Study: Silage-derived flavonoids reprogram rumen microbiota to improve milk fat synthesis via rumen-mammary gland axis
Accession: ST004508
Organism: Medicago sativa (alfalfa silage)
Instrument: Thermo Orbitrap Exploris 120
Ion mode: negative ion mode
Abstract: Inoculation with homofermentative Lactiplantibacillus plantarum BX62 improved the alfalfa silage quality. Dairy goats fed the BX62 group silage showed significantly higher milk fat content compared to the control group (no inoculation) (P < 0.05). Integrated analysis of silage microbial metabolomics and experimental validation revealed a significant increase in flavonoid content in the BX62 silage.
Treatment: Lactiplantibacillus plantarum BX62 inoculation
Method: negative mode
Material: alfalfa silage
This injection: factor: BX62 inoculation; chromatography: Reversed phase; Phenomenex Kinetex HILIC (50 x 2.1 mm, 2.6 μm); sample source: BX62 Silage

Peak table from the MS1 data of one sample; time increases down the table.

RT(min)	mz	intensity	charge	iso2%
4.69	337.237	2.0e6	-	-
4.69	523.362	2.0e6	-	-
4.69	507.367	1.5e6	-	-
4.69	519.331	1.4e6	-	-
4.69	74.310	1.3e6	-	-
4.69	382.219	1.1e6	-	-
4.69	459.294	1.1e6	-	-
4.69	850.746	1.0e6	-	-
4.69	407.172	1.0e6	-	-
4.70	185.154	7.0e6	1	-
4.70	319.225	1.4e6	-	-
4.70	481.237	1.4e6	-	-
4.70	617.403	1.4e6	-	-
4.70	477.305	1.4e6	-	-
4.70	392.278	1.2e6	-	-
4.70	515.251	1.1e6	-	-
4.70	279.232	1.1e6	-	-
4.70	475.122	1.1e6	-	-
4.70	385.294	1.0e6	-	-
4.70	1055.466	9.4e5	-	-
4.70	693.346	1.3e6	1	-
4.70	565.263	1.1e6	-	-
4.70	133.014	1.1e6	-	-
4.71	623.450	1.9e6	-	-
4.71	185.117	1.1e6	-	-
4.71	925.470	1.1e6	-	-
4.72	903.488	4.5e6	1	19
4.72	637.429	1.7e6	-	-
4.72	415.305	1.7e6	-	-
4.72	215.164	1.0e6	-	-
4.72	425.288	9.8e5	-	-
4.72	378.239	5.0e6	-	-
4.72	640.513	3.7e6	1	-
4.73	397.258	6.5e6	1	-
4.73	460.305	4.0e6	1	-
4.73	438.263	2.0e6	-	-
4.73	380.236	1.7e6	-	-
4.73	654.529	1.4e6	1	-
4.74	411.285	4.4e6	1	-
4.74	392.256	3.5e6	1	32
